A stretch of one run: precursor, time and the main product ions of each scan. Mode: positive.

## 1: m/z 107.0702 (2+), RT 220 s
66.034 <100.0> 79.054 <4.4> 89.060 <15.3>

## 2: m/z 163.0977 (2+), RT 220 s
54.034 <100.0> 55.055 <6.3> 57.070 <16.1> 81.045 <77.7> 82.053 <4.4>
89.060 <12.2> 107.049 <11.0> 122.071 <57.6> 123.079 <4.2> 135.081 <7.2>
136.087 <5.2> 140.082 <5.2> 163.098 <31.0>

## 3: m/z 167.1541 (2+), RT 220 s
70.065 <2.7> 96.081 <2.3> 112.112 <3.6> 122.096 <18.8> 124.112 <7.3>
125.082 <44.7> 125.107 <2.7> 139.123 <1.9> 167.154 <100.0>

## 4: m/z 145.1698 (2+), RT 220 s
58.065 <58.7> 62.929 <5.2> 72.081 <5.9> 100.112 <100.0> 121.966 <31.6>
145.170 <16.7>

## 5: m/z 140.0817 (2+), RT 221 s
57.045 <5.8> 58.029 <100.0> 81.021 <7.7> 98.071 <34.1> 99.055 <37.8>
122.071 <17.9> 140.082 <31.0>

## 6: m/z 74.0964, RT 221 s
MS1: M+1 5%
74.096 <100.0>

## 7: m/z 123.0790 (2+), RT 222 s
82.053 <100.0> 123.079 <3.9>

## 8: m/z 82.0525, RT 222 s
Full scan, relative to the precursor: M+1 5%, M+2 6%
51.049 <13.5> 54.034 <17.7> 55.038 <93.0> 56.975 <13.5> 82.053 <100.0>

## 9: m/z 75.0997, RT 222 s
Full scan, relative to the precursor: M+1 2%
75.055 <0.5> 75.100 <100.0>

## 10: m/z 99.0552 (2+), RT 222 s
54.034 <2.4> 55.037 <3.6> 56.050 <13.8> 57.045 <28.9> 58.029 <41.2>
58.053 <2.9> 58.065 <6.6> 70.065 <1.3> 71.049 <2.8> 71.060 <4.6>
71.068 <2.8> 72.044 <22.0> 81.045 <2.8> 81.070 <3.8> 82.048 <15.6>
82.065 <9.4> 99.055 <100.0>

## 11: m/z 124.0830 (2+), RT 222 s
82.053 <1.3> 83.024 <1.4> 83.056 <2.1> 83.060 <4.6> 124.087 <100.0>

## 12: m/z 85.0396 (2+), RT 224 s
85.040 <100.0> 85.076 <1.3>

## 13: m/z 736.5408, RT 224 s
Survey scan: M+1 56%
74.096 <100.0>

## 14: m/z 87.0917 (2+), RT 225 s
59.061 <2.9> 70.065 <38.3> 87.092 <100.0>

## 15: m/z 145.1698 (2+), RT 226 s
57.070 <3.6> 58.065 <60.0> 62.929 <4.9> 72.081 <5.9> 89.060 <3.6>
100.112 <100.0> 121.966 <37.2> 145.170 <16.9>

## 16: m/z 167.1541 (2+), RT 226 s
70.065 <2.5> 95.049 <3.3> 96.081 <2.0> 112.112 <3.7> 122.096 <18.6>
124.112 <7.7> 125.082 <57.9> 125.107 <2.5> 139.123 <1.8> 167.154 <100.0>

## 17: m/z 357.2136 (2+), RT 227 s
81.070 <16.5> 84.081 <11.6> 99.044 <12.6> 102.091 <8.3> 115.039 <15.5>
123.117 <56.4> 140.143 <8.3> 143.094 <66.6> 143.596 <6.1> 156.102 <7.9>
159.065 <35.5> 176.092 <8.1> 184.133 <13.1> 202.107 <51.1> 216.123 <100.0>
250.154 <23.4> 324.216 <10.0> 416.227 <10.1>

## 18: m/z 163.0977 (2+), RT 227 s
54.034 <100.0> 55.055 <3.2> 57.070 <12.2> 81.045 <72.5> 82.053 <4.0>
89.060 <11.7> 107.049 <5.6> 122.071 <58.0> 140.082 <5.0> 163.098 <33.4>

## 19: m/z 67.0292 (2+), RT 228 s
67.029 <100.0> 67.054 <1.4>

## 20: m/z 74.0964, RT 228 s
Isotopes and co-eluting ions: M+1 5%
74.096 <100.0>

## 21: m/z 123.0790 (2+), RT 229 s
82.053 <100.0> 123.079 <4.9>

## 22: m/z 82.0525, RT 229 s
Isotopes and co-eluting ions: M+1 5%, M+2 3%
54.034 <22.9> 55.031 <9.3> 55.038 <74.1> 67.029 <11.6> 82.053 <100.0>

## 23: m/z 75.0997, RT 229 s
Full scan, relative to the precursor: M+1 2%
75.100 <100.0>

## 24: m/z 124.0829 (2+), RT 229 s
73.819 <16.5> 82.052 <25.1> 83.024 <29.8> 83.056 <40.1> 83.060 <100.0>

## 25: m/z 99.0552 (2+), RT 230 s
54.034 <2.6> 55.018 <15.0> 55.038 <4.1> 56.050 <8.3> 57.045 <20.7>
57.058 <2.8> 58.029 <43.2> 58.053 <6.7> 58.065 <4.7> 71.049 <3.1>
71.060 <4.3> 72.044 <25.3> 79.054 <2.6> 81.070 <5.2> 82.042 <2.7>
82.048 <15.0> 82.065 <3.5> 99.055 <100.0>

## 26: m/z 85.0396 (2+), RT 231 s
85.040 <100.0> 85.076 <2.4>

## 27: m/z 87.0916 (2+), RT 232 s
59.049 <3.6> 59.061 <4.0> 70.065 <39.3> 87.092 <100.0>

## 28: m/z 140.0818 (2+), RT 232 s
57.045 <5.6> 58.029 <100.0> 72.081 <3.7> 81.021 <6.9> 98.071 <41.5>
99.055 <43.8> 122.071 <20.3> 140.082 <35.4>

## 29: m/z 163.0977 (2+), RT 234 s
54.034 <100.0> 55.055 <4.6> 57.070 <13.5> 81.045 <64.0> 82.053 <3.9>
89.060 <14.0> 107.049 <12.2> 107.070 <3.8> 122.071 <57.2> 123.079 <3.8>
135.080 <5.7> 136.087 <4.9> 140.082 <4.8> 163.098 <27.6>

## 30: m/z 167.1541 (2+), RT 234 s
70.065 <2.5> 112.112 <3.2> 122.096 <18.5> 124.112 <7.2> 125.082 <83.7>
125.107 <2.9> 167.154 <100.0>

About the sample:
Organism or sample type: Mus musculus
Instrument: Thermo Exactive Plus Orbitrap
Treatment: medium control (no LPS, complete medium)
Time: 9 h
Genotype: wild type
Method: HILIC, positive mode
Material: bone marrow-derived macrophages
This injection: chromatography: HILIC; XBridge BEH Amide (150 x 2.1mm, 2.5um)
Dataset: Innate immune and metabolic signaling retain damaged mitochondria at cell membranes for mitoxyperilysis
